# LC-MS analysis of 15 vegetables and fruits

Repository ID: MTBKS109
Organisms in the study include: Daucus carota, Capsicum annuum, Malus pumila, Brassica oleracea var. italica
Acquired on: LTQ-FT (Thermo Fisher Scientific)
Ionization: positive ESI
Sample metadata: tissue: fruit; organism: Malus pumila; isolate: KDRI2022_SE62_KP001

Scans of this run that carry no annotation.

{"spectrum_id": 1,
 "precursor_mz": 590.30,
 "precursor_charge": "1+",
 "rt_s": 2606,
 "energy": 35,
 "x": [254.69,272.84,286.06,290.29,308.72,335.38,351.53,356.94,374.77,409.05,410.93,427.29,428.36,429.14,443.39,445.57,450.07,457.44,470.87,507.33,509.11,526.75,528.01,545.38,559.68,560.42,572.35,576.02],
 "abundance": [5,50,6,13,84,12,5,6,23,8,100,15,10,5,5,5,5,23,30,6,5,8,14,13,6,5,81,5]}

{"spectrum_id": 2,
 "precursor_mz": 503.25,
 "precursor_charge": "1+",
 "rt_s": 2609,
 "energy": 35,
 "x": [165.19,173.19,191.18,209.14,281.28,293.20,309.30,317.24,323.18,351.18,353.23,357.16,369.88,371.12,387.47,429.14,458.22,458.90,465.19,476.49,485.34],
 "abundance": [16,4,13,51,7,4,21,11,8,6,5,12,8,100,7,5,13,7,10,6,25]}

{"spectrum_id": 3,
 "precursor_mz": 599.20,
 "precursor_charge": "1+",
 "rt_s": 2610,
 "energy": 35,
 "x": [275.11,317.16,341.16,383.20,419.18,437.09,460.96,563.19,581.05],
 "abundance": [9,11,8,5,40,100,4,5,9]}

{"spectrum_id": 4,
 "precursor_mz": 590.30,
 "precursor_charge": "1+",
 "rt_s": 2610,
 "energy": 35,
 "x": [209.09,234.15,254.82,273.00,277.17,296.36,297.34,301.20,307.57,308.93,328.19,330.74,335.33,374.81,410.44,411.06,415.18,427.41,428.23,437.61,442.93,457.42,458.44,471.00,529.03,536.88,571.62,572.53],
 "abundance": [12,38,8,66,18,16,12,11,11,100,14,9,49,9,54,88,10,21,14,27,17,48,17,31,33,22,44,22]}

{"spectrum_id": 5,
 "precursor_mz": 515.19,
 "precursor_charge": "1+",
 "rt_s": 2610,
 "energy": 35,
 "x": [307.12,353.16],
 "abundance": [54,100]}

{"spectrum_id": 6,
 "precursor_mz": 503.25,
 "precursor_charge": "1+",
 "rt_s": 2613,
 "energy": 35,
 "x": [191.09,209.08,309.34,341.15,370.45,371.14,388.13,414.98,485.02],
 "abundance": [13,62,9,8,12,100,6,5,4]}

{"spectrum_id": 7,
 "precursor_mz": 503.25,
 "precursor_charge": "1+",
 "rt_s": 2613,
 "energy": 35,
 "x": [159.33,209.16,210.23,228.03,282.01,303.08,309.29,342.43,351.24,371.10,372.04,398.18,414.06,429.39,441.37,455.15,459.33,460.11,486.37,487.26],
 "abundance": [5,16,34,7,6,6,28,16,6,31,100,5,4,17,11,7,16,9,8,15]}

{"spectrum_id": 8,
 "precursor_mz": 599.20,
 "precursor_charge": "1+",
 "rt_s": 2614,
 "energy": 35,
 "x": [275.05,317.22,419.19,437.11,563.08,580.97],
 "abundance": [9,13,37,100,13,12]}

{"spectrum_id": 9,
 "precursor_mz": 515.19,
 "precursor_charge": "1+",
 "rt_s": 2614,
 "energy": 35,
 "x": [307.09,353.15],
 "abundance": [51,100]}

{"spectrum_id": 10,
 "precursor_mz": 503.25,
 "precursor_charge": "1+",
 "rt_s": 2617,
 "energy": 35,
 "x": [163.15,209.11,309.45,371.12,372.20,379.52,485.32],
 "abundance": [5,36,10,100,5,6,9]}

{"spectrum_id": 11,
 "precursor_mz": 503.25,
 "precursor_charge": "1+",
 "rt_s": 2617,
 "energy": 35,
 "x": [192.03,209.09,210.07,232.98,251.16,305.20,309.44,369.42,371.11,372.14,429.60,445.77,459.10,466.41,486.47,487.35],
 "abundance": [9,39,31,5,4,7,20,12,52,100,6,4,9,11,19,4]}

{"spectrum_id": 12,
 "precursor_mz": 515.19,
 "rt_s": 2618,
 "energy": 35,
 "x": [307.03,353.14],
 "abundance": [56,100]}

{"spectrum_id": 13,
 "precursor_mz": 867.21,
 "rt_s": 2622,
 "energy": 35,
 "x": [247.12,289.13,299.06,303.18,313.12,407.25,409.08,427.06,433.35,453.21,460.13,461.24,535.11,544.95,559.22,561.17,571.37,577.06,579.07,589.07,591.80,624.21,697.20,715.10,722.97,741.07,800.69,849.13],
 "abundance": [10,10,14,9,9,11,22,10,13,27,22,27,20,22,16,12,14,38,100,20,10,9,30,12,19,20,11,31]}

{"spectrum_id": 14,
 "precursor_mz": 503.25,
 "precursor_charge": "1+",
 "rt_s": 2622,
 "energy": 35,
 "x": [178.92,191.12,192.10,209.13,209.96,221.04,234.16,271.76,306.33,309.19,310.37,317.21,324.22,328.03,341.21,371.31,372.09,386.21,401.15,414.18,415.06,441.29,458.12,459.21,484.66,485.97,487.20,496.76],
 "abundance": [12,13,20,45,22,12,12,10,9,51,27,26,12,10,12,40,100,16,13,12,18,25,29,11,24,59,66,49]}

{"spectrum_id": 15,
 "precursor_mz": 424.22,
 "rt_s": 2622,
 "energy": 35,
 "x": [226.99,244.92,272.19,303.04,304.26,333.90,361.31,378.37,405.50,406.31,406.98],
 "abundance": [18,100,5,7,9,4,5,5,8,40,35]}

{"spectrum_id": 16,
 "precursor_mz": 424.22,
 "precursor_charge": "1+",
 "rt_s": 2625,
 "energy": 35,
 "x": [167.03,209.03,227.06,244.18,244.94,272.22,303.13,304.06,388.99,405.24,406.06,406.78],
 "abundance": [6,11,30,11,100,9,9,12,4,8,25,80]}

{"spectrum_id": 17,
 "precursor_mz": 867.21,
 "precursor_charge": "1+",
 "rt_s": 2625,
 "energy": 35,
 "x": [247.13,275.18,289.07,312.86,400.53,409.11,411.18,451.14,453.10,460.10,461.10,464.36,517.17,535.32,561.20,571.11,577.06,579.06,589.14,620.84,622.20,676.33,679.11,697.16,703.49,715.06,722.86,741.17],
 "abundance": [16,14,10,16,24,20,25,14,22,100,29,13,13,19,15,11,52,76,23,10,20,14,10,18,11,32,18,20]}

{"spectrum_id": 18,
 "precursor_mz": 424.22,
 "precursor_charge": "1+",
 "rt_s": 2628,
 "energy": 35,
 "x": [226.45,227.07,244.79,304.16,379.01,405.92,406.76],
 "abundance": [6,40,100,7,4,11,85]}

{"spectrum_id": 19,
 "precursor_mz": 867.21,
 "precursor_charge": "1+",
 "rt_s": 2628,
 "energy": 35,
 "x": [249.07,300.91,391.19,400.14,409.10,422.91,425.14,451.22,453.16,460.05,461.15,535.19,541.37,559.25,561.21,571.27,577.09,579.18,589.25,620.96,621.96,679.13,697.17,703.93,715.06,740.91,832.88,849.02],
 "abundance": [12,14,12,21,57,11,18,15,44,100,58,58,17,20,25,16,38,82,39,18,14,13,31,18,31,16,15,40]}

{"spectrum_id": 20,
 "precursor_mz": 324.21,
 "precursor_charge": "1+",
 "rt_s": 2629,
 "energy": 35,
 "x": [268.14],
 "abundance": [100]}

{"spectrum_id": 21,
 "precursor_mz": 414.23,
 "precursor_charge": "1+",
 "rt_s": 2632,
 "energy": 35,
 "x": [126.98,144.92,162.94,234.79,240.86,258.97,264.32,264.98,277.08,294.88,301.23,324.01,395.50,396.31,397.03],
 "abundance": [5,11,33,6,5,26,13,100,7,83,8,10,10,20,12]}

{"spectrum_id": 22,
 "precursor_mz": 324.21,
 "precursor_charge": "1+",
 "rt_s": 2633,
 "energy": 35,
 "x": [268.11],
 "abundance": [100]}

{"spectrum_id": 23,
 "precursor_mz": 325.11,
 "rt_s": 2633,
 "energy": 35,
 "x": [268.19,269.24,288.93],
 "abundance": [100,19,7]}

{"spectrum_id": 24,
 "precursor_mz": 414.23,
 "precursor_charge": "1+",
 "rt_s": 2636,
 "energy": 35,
 "x": [126.92,144.96,162.81,216.92,241.12,258.84,264.87,276.98,294.88,396.78],
 "abundance": [4,14,30,4,5,20,100,10,68,23]}

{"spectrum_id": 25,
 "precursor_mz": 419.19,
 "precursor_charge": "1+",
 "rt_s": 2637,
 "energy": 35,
 "x": [275.15,287.21,317.31],
 "abundance": [12,100,4]}

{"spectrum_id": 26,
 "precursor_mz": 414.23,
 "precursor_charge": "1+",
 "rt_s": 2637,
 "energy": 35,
 "x": [132.98,145.00,145.94,162.87,163.83,176.88,202.94,211.11,235.00,241.11,253.10,260.12,264.90,265.90,277.93,283.10,294.97,295.99,325.24,333.63,340.20,355.14,361.41,385.16,397.16,397.95,406.04,406.65],
 "abundance": [12,6,7,25,15,8,18,9,6,12,33,16,39,100,7,10,42,72,12,5,5,7,7,6,46,28,15,6]}

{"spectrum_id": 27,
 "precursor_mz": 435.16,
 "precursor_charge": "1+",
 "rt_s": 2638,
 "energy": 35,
 "x": [149.06,273.05,289.25,302.53,303.26,306.02,308.75,315.11,322.33,339.12,360.20,369.19,371.20,375.49,381.28,389.25,390.44,393.99,398.59,399.21,404.34,405.29,416.97,417.60],
 "abundance": [5,78,7,7,40,16,10,8,5,11,8,5,18,6,18,16,8,5,12,15,9,5,100,5]}

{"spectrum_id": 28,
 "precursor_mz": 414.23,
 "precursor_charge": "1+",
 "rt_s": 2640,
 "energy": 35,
 "x": [126.88,144.92,162.88,216.85,241.00,259.03,264.39,265.00,276.92,282.09,294.93,396.60],
 "abundance": [6,17,40,5,5,29,30,100,10,5,82,27]}

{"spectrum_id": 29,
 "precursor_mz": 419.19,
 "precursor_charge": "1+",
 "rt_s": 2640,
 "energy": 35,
 "x": [245.16,275.17,287.16,317.16,401.02],
 "abundance": [5,20,100,6,4]}

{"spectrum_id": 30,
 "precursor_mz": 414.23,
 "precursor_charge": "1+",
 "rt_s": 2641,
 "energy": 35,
 "x": [133.09,144.93,162.97,163.96,175.33,187.25,203.02,211.07,253.21,258.99,259.91,265.02,265.98,283.08,294.95,295.93,302.37,308.73,313.56,324.90,327.28,355.01,371.25,385.25,396.86,397.50,405.98,406.77],
 "abundance": [6,13,40,15,6,9,26,6,46,10,9,71,100,11,48,73,9,6,6,8,8,6,6,12,19,50,23,13]}
